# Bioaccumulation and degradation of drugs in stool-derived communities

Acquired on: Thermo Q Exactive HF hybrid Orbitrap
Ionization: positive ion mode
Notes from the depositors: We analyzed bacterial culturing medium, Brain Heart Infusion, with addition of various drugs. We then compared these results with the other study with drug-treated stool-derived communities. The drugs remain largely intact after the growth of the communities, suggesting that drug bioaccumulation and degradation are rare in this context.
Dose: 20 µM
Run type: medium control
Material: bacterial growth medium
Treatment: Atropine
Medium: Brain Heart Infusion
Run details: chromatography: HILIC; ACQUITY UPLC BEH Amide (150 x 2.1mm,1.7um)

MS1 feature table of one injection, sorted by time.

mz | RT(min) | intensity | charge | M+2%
288.1012 | 2.09 | 3.6e5 | - | -
150.0662 | 2.09 | 3.5e5 | - | -
319.1654 | 2.10 | 1.3e6 | 1 | -
199.1441 | 2.10 | 1.2e6 | - | -
172.0968 | 2.10 | 9.4e5 | - | -
337.2232 | 2.10 | 8.5e5 | - | -
415.2915 | 2.10 | 8.3e5 | - | -
143.1179 | 2.10 | 7.9e5 | - | -
447.2603 | 2.10 | 7.6e5 | - | -
280.1657 | 2.10 | 5.8e5 | - | -
304.2020 | 2.10 | 5.2e5 | - | -
459.2631 | 2.10 | 4.5e5 | - | -
244.1289 | 2.10 | 4.4e5 | - | -
643.3818 | 2.10 | 4.4e5 | - | -
485.3447 | 2.10 | 3.5e6 | 1 | -
388.2918 | 2.10 | 1.5e6 | - | -
176.1280 | 2.10 | 1.3e6 | - | -
252.1819 | 2.10 | 1.2e6 | - | -
215.1390 | 2.10 | 1.2e6 | - | -
159.1127 | 2.10 | 9.9e5 | - | -
247.1288 | 2.10 | 7.7e5 | - | -
147.0763 | 2.10 | 7.6e5 | - | -
218.1387 | 2.10 | 6.5e5 | - | -
355.1866 | 2.10 | 5.2e5 | - | -
154.0974 | 2.10 | 4.9e5 | - | -
791.4158 | 2.10 | 3.7e5 | - | -
511.2509 | 2.10 | 3.5e5 | - | -
205.0971 | 2.10 | 3.3e5 | - | -
132.1131 | 2.11 | 4.4e6 | - | -
213.0870 | 2.11 | 1.1e6 | - | -
449.2739 | 2.11 | 7.7e5 | - | -
226.1546 | 2.11 | 7.0e5 | - | -
215.0846 | 2.11 | 4.7e5 | - | -
269.0881 | 2.12 | 3.7e6 | 1 | -
407.2387 | 2.12 | 3.0e6 | 1 | -
231.1164 | 2.12 | 2.8e6 | - | -
503.1993 | 2.12 | 2.5e6 | - | -
564.3506 | 2.12 | 1.7e6 | - | -
256.2019 | 2.12 | 1.5e6 | - | -
443.2498 | 2.12 | 1.4e6 | - | -
314.1788 | 2.12 | 7.6e5 | - | -
164.1362 | 2.12 | 7.5e5 | - | -
249.1601 | 2.12 | 5.5e5 | - | -
214.1549 | 2.12 | 4.6e5 | - | -
134.1175 | 2.12 | 4.3e5 | - | -
465.2473 | 2.12 | 4.1e5 | - | -
267.1337 | 2.12 | 3.9e5 | - | -
110.0715 | 2.12 | 2.5e6 | - | -
562.3347 | 2.12 | 2.1e6 | 1 | -
257.1006 | 2.12 | 2.1e6 | - | -
82.0536 | 2.12 | 9.8e5 | - | -
287.1710 | 2.12 | 8.4e5 | - | -
207.1238 | 2.12 | 6.9e5 | - | -
482.2971 | 2.12 | 5.7e5 | - | -
217.1075 | 2.12 | 4.3e5 | - | -
238.1914 | 2.13 | 3.5e6 | 1 | -
169.0971 | 2.13 | 2.6e6 | - | -
234.1116 | 2.13 | 1.4e6 | - | -
576.3500 | 2.13 | 1.3e6 | - | -
271.1647 | 2.13 | 1.0e6 | - | -
150.0774 | 2.13 | 9.5e5 | - | -
673.3186 | 2.13 | 9.0e5 | 1 | -
694.4135 | 2.13 | 8.6e5 | - | -
544.3127 | 2.13 | 8.1e5 | - | -
245.1288 | 2.13 | 5.9e5 | - | -
210.1234 | 2.13 | 5.0e5 | - | -
69.7058 | 2.13 | 4.8e5 | - | -
81.0457 | 2.13 | 4.6e5 | - | -
202.1227 | 2.13 | 4.3e5 | - | -
305.1499 | 2.13 | 4.0e5 | - | -
70.0661 | 2.13 | 4.0e5 | - | -
156.8351 | 2.13 | 3.8e5 | - | -
255.1336 | 2.13 | 3.7e5 | - | -
301.1592 | 2.13 | 3.7e5 | - | -
357.2283 | 2.14 | 4.2e6 | - | -
195.1605 | 2.14 | 2.9e6 | 1 | -
344.1817 | 2.14 | 2.1e6 | - | -
649.3321 | 2.14 | 1.4e6 | 1 | -
207.1130 | 2.14 | 1.0e6 | - | -
665.3056 | 2.14 | 8.5e5 | - | -
790.4129 | 2.14 | 8.4e5 | - | -
69.7046 | 2.14 | 8.2e5 | - | -
386.2758 | 2.14 | 7.9e5 | - | -
350.2070 | 2.14 | 7.1e5 | - | -
431.2320 | 2.14 | 6.4e5 | - | -
497.3448 | 2.14 | 6.2e5 | - | -
159.0918 | 2.14 | 5.3e5 | - | -
226.1183 | 2.14 | 4.8e5 | - | -
538.2736 | 2.14 | 4.7e5 | - | -
156.8384 | 2.14 | 4.1e5 | - | -
150.0583 | 2.14 | 4.0e5 | - | -
162.1025 | 2.14 | 3.8e5 | - | -
82.0523 | 2.14 | 3.5e5 | - | -
140.0898 | 2.14 | 4.1e6 | - | -
304.1766 | 2.14 | 3.7e6 | - | -
324.1453 | 2.14 | 3.6e6 | - | -
83.0495 | 2.14 | 3.2e6 | - | -
297.1267 | 2.14 | 2.5e6 | - | -
528.2486 | 2.14 | 1.5e6 | - | -
67.5473 | 2.14 | 7.5e5 | - | -
137.0709 | 2.14 | 5.6e5 | - | -
67.5485 | 2.14 | 5.1e5 | - | -
266.1021 | 2.14 | 4.0e5 | - | -
512.3436 | 2.14 | 3.2e5 | - | -
224.1757 | 2.15 | 2.2e6 | - | -
346.1605 | 2.15 | 7.4e5 | - | -
680.3975 | 2.15 | 6.6e5 | - | -
273.1448 | 2.15 | 6.5e5 | - | -
98.0716 | 2.15 | 5.3e5 | - | -
275.1058 | 2.15 | 4.9e5 | - | -
176.0818 | 2.15 | 4.6e5 | - | -
294.1672 | 2.16 | 1.9e6 | - | -
202.1551 | 2.16 | 1.2e6 | - | -
209.1285 | 2.16 | 1.1e6 | - | -
479.2866 | 2.16 | 7.4e5 | - | -
217.1545 | 2.16 | 6.3e5 | - | -
235.1860 | 2.16 | 2.5e6 | - | -
293.1720 | 2.16 | 2.5e6 | - | -
235.0558 | 2.16 | 2.2e6 | - | -
335.0436 | 2.16 | 1.1e6 | - | -
117.1024 | 2.16 | 9.8e5 | - | -
550.3351 | 2.16 | 9.0e5 | - | -
214.1071 | 2.16 | 7.3e5 | - | -
235.0889 | 2.16 | 5.6e5 | - | -
546.3271 | 2.16 | 4.3e5 | - | -
725.3983 | 2.17 | 3.9e6 | 1 | -
76.0761 | 2.17 | 1.3e6 | - | -
173.1284 | 2.17 | 1.1e6 | - | -
158.0964 | 2.17 | 9.3e5 | - | -
513.2681 | 2.17 | 8.5e5 | - | -
549.3398 | 2.17 | 8.4e5 | - | -
374.2758 | 2.17 | 7.9e5 | - | -
792.4401 | 2.17 | 7.8e5 | - | -
673.4031 | 2.17 | 7.5e5 | - | -
236.1303 | 2.17 | 5.1e5 | - | -
253.1184 | 2.17 | 5.0e5 | - | -
631.3199 | 2.18 | 3.8e6 | 1 | -
524.3442 | 2.18 | 2.5e6 | 1 | -
386.1682 | 2.18 | 2.2e6 | - | -
581.3662 | 2.18 | 1.8e6 | 1 | -
229.1547 | 2.18 | 1.4e6 | - | -
126.0663 | 2.18 | 1.1e6 | - | -
433.2448 | 2.18 | 1.1e6 | - | -
657.3972 | 2.18 | 1.0e6 | 1 | -
422.2397 | 2.18 | 1.0e6 | - | -
732.4654 | 2.18 | 6.8e5 | - | -
616.3821 | 2.18 | 4.9e5 | - | -
271.1403 | 2.18 | 4.1e5 | - | -
170.0812 | 2.18 | 3.9e5 | - | -
414.1873 | 2.18 | 3.5e5 | - | -
220.1082 | 2.18 | 3.5e5 | - | -
360.1948 | 2.19 | 3.6e6 | 1 | -
393.2357 | 2.19 | 3.3e6 | 1 | -
221.1033 | 2.19 | 2.8e6 | - | -
638.3871 | 2.19 | 2.3e6 | 1 | -
282.1562 | 2.19 | 1.4e6 | - | -
399.2599 | 2.19 | 1.4e6 | - | -
326.1709 | 2.19 | 1.3e6 | - | -
346.2337 | 2.19 | 1.2e6 | - | -
225.1597 | 2.19 | 1.1e6 | - | -
259.1653 | 2.19 | 1.1e6 | - | -
305.1497 | 2.19 | 1.1e6 | - | -
413.2755 | 2.19 | 9.9e5 | - | -
315.1916 | 2.19 | 8.8e5 | - | -
401.2758 | 2.19 | 8.3e5 | - | -
602.3661 | 2.19 | 7.7e5 | - | -
399.2727 | 2.19 | 7.1e5 | - | -
253.1541 | 2.19 | 7.1e5 | - | -
618.3614 | 2.19 | 7.0e5 | - | -
60.5459 | 2.19 | 6.6e5 | - | -
314.1491 | 2.19 | 6.5e5 | - | -
477.2710 | 2.19 | 5.0e5 | - | -
243.1834 | 2.19 | 4.9e5 | - | -
60.5469 | 2.19 | 4.9e5 | - | -
128.0707 | 2.19 | 4.8e5 | - | -
498.3284 | 2.19 | 4.7e5 | - | -
267.1159 | 2.19 | 3.9e5 | - | -
415.2188 | 2.19 | 3.2e5 | - | -
548.2577 | 2.19 | 1.1e6 | - | -
181.0971 | 2.19 | 1.1e6 | - | -
378.1660 | 2.19 | 9.3e5 | - | -
419.1897 | 2.19 | 6.4e5 | - | -
414.2346 | 2.19 | 5.8e5 | - | -
99.3006 | 2.19 | 5.5e5 | - | -
349.1756 | 2.19 | 4.9e5 | - | -
321.1444 | 2.19 | 4.7e5 | - | -
724.4017 | 2.19 | 4.2e5 | - | -
228.0688 | 2.19 | 4.2e5 | - | -
99.3026 | 2.19 | 3.8e5 | - | -
436.2191 | 2.19 | 3.4e5 | - | -
213.1233 | 2.20 | 4.0e6 | 1 | -
207.0876 | 2.20 | 3.2e6 | 1 | -
455.2613 | 2.20 | 2.9e6 | 1 | -
229.0640 | 2.20 | 2.8e6 | - | -
185.1284 | 2.20 | 2.1e6 | 1 | -
303.1061 | 2.20 | 1.9e6 | - | -
153.0539 | 2.20 | 1.6e6 | - | -
461.3333 | 2.20 | 1.4e6 | 1 | -
210.1600 | 2.20 | 1.1e6 | - | -
428.2503 | 2.20 | 9.6e5 | - | -
210.1351 | 2.20 | 7.0e5 | - | -
355.1611 | 2.20 | 6.6e5 | - | -
547.2977 | 2.20 | 6.3e5 | - | -
172.9563 | 2.20 | 5.8e5 | - | -
519.2929 | 2.20 | 4.9e5 | - | -
62.0357 | 2.20 | 4.9e5 | - | -
317.1707 | 2.20 | 4.5e5 | - | -
314.2074 | 2.20 | 4.2e5 | - | -
339.1662 | 2.20 | 4.1e5 | - | -
240.1228 | 2.20 | 4.0e5 | - | -
441.2460 | 2.20 | 3.9e5 | - | -
264.2433 | 2.20 | 3.8e5 | - | -
228.1345 | 2.20 | 3.6e5 | - | -
115.0868 | 2.21 | 3.1e6 | - | -
251.1139 | 2.21 | 3.1e6 | - | -
239.1389 | 2.21 | 1.6e6 | - | -
258.1085 | 2.21 | 1.5e6 | - | -
376.1604 | 2.21 | 1.5e6 | - | -
604.3454 | 2.21 | 1.4e6 | 1 | -
240.1707 | 2.21 | 1.4e6 | - | -
271.1651 | 2.21 | 1.2e6 | - | -
225.0869 | 2.21 | 1.2e6 | - | -
236.1757 | 2.21 | 1.1e6 | - | -
88.0761 | 2.21 | 1.1e6 | - | -
268.1038 | 2.21 | 1.0e6 | - | -
140.0818 | 2.21 | 1.0e6 | - | -
335.1456 | 2.21 | 9.6e5 | - | -
258.1336 | 2.21 | 8.9e5 | - | -
441.2228 | 2.21 | 8.0e5 | - | -
358.2083 | 2.21 | 7.0e5 | - | -
302.1709 | 2.21 | 6.7e5 | - | -
259.1289 | 2.21 | 6.6e5 | - | -
185.0920 | 2.21 | 6.1e5 | - | -
350.2074 | 2.21 | 5.3e5 | - | -
145.1336 | 2.21 | 5.1e5 | - | -
135.0302 | 2.21 | 5.0e5 | - | -
507.2087 | 2.21 | 4.1e5 | - | -
123.0554 | 2.21 | 4.1e5 | - | -
170.0924 | 2.21 | 3.9e5 | - | -
190.1074 | 2.21 | 3.4e5 | - | -
484.2766 | 2.21 | 3.3e5 | - | -
689.4347 | 2.22 | 2.7e6 | 1 | 12
404.1330 | 2.22 | 2.3e6 | 1 | -
358.1427 | 2.22 | 1.9e6 | 1 | -
235.0747 | 2.22 | 1.8e6 | - | -
484.3129 | 2.22 | 1.0e6 | 1 | -
429.2343 | 2.22 | 9.5e5 | - | -
232.1675 | 2.22 | 9.2e5 | - | -
279.6678 | 2.22 | 7.3e5 | - | -
232.1289 | 2.22 | 6.1e5 | - | -
250.1186 | 2.22 | 5.4e5 | - | -
183.0765 | 2.22 | 5.0e5 | - | -
132.5723 | 2.22 | 4.5e5 | - | -
368.2178 | 2.22 | 3.9e5 | - | -
274.1396 | 2.22 | 3.2e5 | - | -
344.1815 | 2.22 | 2.7e6 | 1 | -
345.2211 | 2.22 | 1.7e6 | 2 | -
225.1234 | 2.22 | 1.6e6 | - | -
193.0971 | 2.22 | 6.7e5 | - | -
291.1342 | 2.22 | 4.6e5 | - | -
303.2107 | 2.22 | 4.4e5 | - | -
265.6526 | 2.22 | 4.2e5 | - | -
653.3389 | 2.22 | 4.2e5 | - | -
188.1394 | 2.22 | 4.1e5 | - | -
272.1606 | 2.22 | 3.7e5 | - | -
236.0583 | 2.22 | 3.6e5 | - | -
318.1660 | 2.22 | 3.4e5 | - | -
338.1823 | 2.23 | 2.4e6 | 1 | -
419.2321 | 2.23 | 2.1e6 | 1 | -
233.1034 | 2.23 | 1.9e6 | 1 | -
203.1292 | 2.23 | 1.1e6 | - | -
317.1819 | 2.23 | 1.1e6 | - | -
199.1077 | 2.23 | 5.6e5 | - | -
483.2873 | 2.23 | 4.9e5 | - | -
257.1734 | 2.23 | 3.3e5 | - | -
343.1877 | 2.24 | 3.6e6 | 1 | 11
329.1497 | 2.24 | 1.3e6 | - | -
474.2349 | 2.24 | 9.2e5 | - | -
334.1397 | 2.24 | 7.1e5 | - | -
228.1231 | 2.24 | 6.3e5 | - | -
162.0761 | 2.24 | 5.6e5 | - | -
136.0758 | 2.24 | 3.6e5 | - | -
713.0670 | 2.24 | 3.0e6 | 1 | 81
711.0698 | 2.24 | 2.5e6 | 1 | -
717.0609 | 2.24 | 1.5e6 | - | -
709.0729 | 2.24 | 1.4e6 | - | -
226.1184 | 2.24 | 5.6e5 | - | -
338.0501 | 2.24 | 5.1e5 | - | -
496.2761 | 2.24 | 4.8e5 | - | -
444.0565 | 2.24 | 4.5e5 | - | -
340.0473 | 2.24 | 4.1e5 | - | -
446.0540 | 2.24 | 4.1e5 | - | -
552.0610 | 2.24 | 3.9e5 | - | -
499.0568 | 2.24 | 3.8e5 | - | -
202.0822 | 2.25 | 2.6e6 | - | -
146.0812 | 2.25 | 1.3e6 | - | -
336.1919 | 2.25 | 1.2e6 | - | -
157.1084 | 2.25 | 1.0e6 | - | -
279.0977 | 2.25 | 9.9e5 | - | -
719.0582 | 2.25 | 6.2e5 | - | -
229.0831 | 2.25 | 5.9e5 | - | -
63.7901 | 2.25 | 5.6e5 | - | -
288.1345 | 2.25 | 3.6e5 | - | -
445.3019 | 2.25 | 3.5e5 | - | -
180.1018 | 2.25 | 3.5e5 | - | -
160.1081 | 2.26 | 2.6e6 | - | -
132.0656 | 2.26 | 2.1e6 | - | -
247.1078 | 2.26 | 1.9e6 | - | -
185.0555 | 2.26 | 1.0e6 | - | -
332.1273 | 2.26 | 6.2e5 | - | -
279.1374 | 2.26 | 3.2e6 | - | -
273.1918 | 2.26 | 1.6e6 | - | -
490.2764 | 2.26 | 1.2e6 | - | -
375.1911 | 2.26 | 1.1e6 | - | -
199.0714 | 2.26 | 8.5e5 | - | -
371.1926 | 2.26 | 6.6e5 | - | -
288.1555 | 2.26 | 6.1e5 | - | -
237.1344 | 2.26 | 5.9e5 | - | -
126.0550 | 2.26 | 5.6e5 | - | -
194.1288 | 2.26 | 4.4e5 | - | -
130.0500 | 2.26 | 3.7e5 | - | -
167.1179 | 2.26 | 3.3e5 | - | -
242.1863 | 2.27 | 4.2e6 | - | -
141.1023 | 2.27 | 4.1e6 | - | -
408.2239 | 2.27 | 1.7e6 | - | -
210.1005 | 2.27 | 1.7e6 | - | -
196.0968 | 2.27 | 1.6e6 | - | -
159.1240 | 2.27 | 1.2e6 | - | -
235.1438 | 2.27 | 8.8e5 | - | -
107.0705 | 2.27 | 8.7e5 | - | -
84.9116 | 2.27 | 8.1e5 | - | -
110.0716 | 2.27 | 6.9e5 | - | -
417.2165 | 2.27 | 6.8e5 | - | -
257.1498 | 2.27 | 6.5e5 | - | -
201.1236 | 2.27 | 6.2e5 | - | -
321.1556 | 2.27 | 5.4e5 | - | -
427.2069 | 2.27 | 5.2e5 | - | -
86.9090 | 2.27 | 5.2e5 | - | -
223.1075 | 2.27 | 5.1e5 | - | -
181.1084 | 2.27 | 4.7e5 | - | -
239.0845 | 2.27 | 3.9e5 | - | -
260.1429 | 2.28 | 3.1e6 | 1 | -
227.1391 | 2.28 | 3.1e6 | - | -
216.0978 | 2.28 | 2.5e6 | - | -
116.0708 | 2.28 | 2.2e6 | - | -
287.1716 | 2.28 | 1.7e6 | - | -
189.1134 | 2.28 | 7.4e5 | - | -
84.0812 | 2.28 | 2.6e6 | - | -
145.1083 | 2.28 | 2.2e6 | - | -
269.1262 | 2.28 | 1.7e6 | - | -
206.0945 | 2.28 | 1.6e6 | - | -
215.1391 | 2.28 | 1.4e6 | - | -
515.1938 | 2.28 | 1.3e6 | - | -
96.3098 | 2.28 | 1.1e6 | - | -
601.3343 | 2.28 | 6.4e5 | - | -
146.0601 | 2.29 | 4.4e6 | - | -
210.1285 | 2.29 | 4.3e6 | - | -
144.0809 | 2.29 | 4.1e6 | - | -
91.0546 | 2.29 | 3.2e6 | - | -
159.0917 | 2.29 | 3.2e6 | - | -
499.1984 | 2.29 | 3.0e6 | 1 | -
132.0809 | 2.29 | 2.5e6 | - | -
409.1871 | 2.29 | 2.1e6 | - | -
477.2377 | 2.29 | 1.8e6 | - | -
332.2181 | 2.29 | 1.7e6 | - | -
77.0394 | 2.29 | 1.5e6 | - | -
121.0779 | 2.29 | 1.4e6 | - | -
301.0950 | 2.29 | 1.3e6 | - | -
190.0861 | 2.29 | 1.3e6 | - | -
354.9416 | 2.29 | 1.3e6 | - | -
192.0956 | 2.29 | 1.2e6 | - | -
170.0599 | 2.29 | 1.1e6 | - | -
166.6876 | 2.29 | 9.8e5 | - | -
165.4881 | 2.29 | 8.5e5 | - | -
117.0578 | 2.29 | 7.1e5 | - | -
119.0731 | 2.29 | 6.2e5 | - | -
484.0442 | 2.29 | 3.2e6 | - | -
664.1910 | 2.29 | 2.7e6 | - | -
553.3345 | 2.29 | 2.5e6 | - | -
252.0456 | 2.29 | 2.3e6 | - | -
591.2903 | 2.29 | 1.8e6 | 1 | -
114.8929 | 2.29 | 1.7e6 | - | -
315.1816 | 2.29 | 1.4e6 | - | -
545.1177 | 2.29 | 1.2e6 | - | -
93.0702 | 2.29 | 1.1e6 | - | -
317.9280 | 2.29 | 1.0e6 | - | -
537.1546 | 2.29 | 8.8e5 | - | -
379.1685 | 2.29 | 7.6e5 | - | -
602.3658 | 2.29 | 7.6e5 | - | -
359.2288 | 2.29 | 6.6e5 | - | -
607.1688 | 2.29 | 6.5e5 | - | -
102.0468 | 2.29 | 5.3e5 | - | -
457.1965 | 2.30 | 3.4e6 | 1 | -
130.0651 | 2.30 | 3.0e6 | - | -
315.9306 | 2.30 | 2.3e6 | - | -
327.9573 | 2.30 | 1.5e6 | - | -
207.1129 | 2.30 | 1.2e6 | - | -
112.0508 | 2.30 | 1.1e6 | - | -
146.1652 | 2.30 | 1.0e6 | - | -
60.4990 | 2.30 | 8.6e5 | - | -
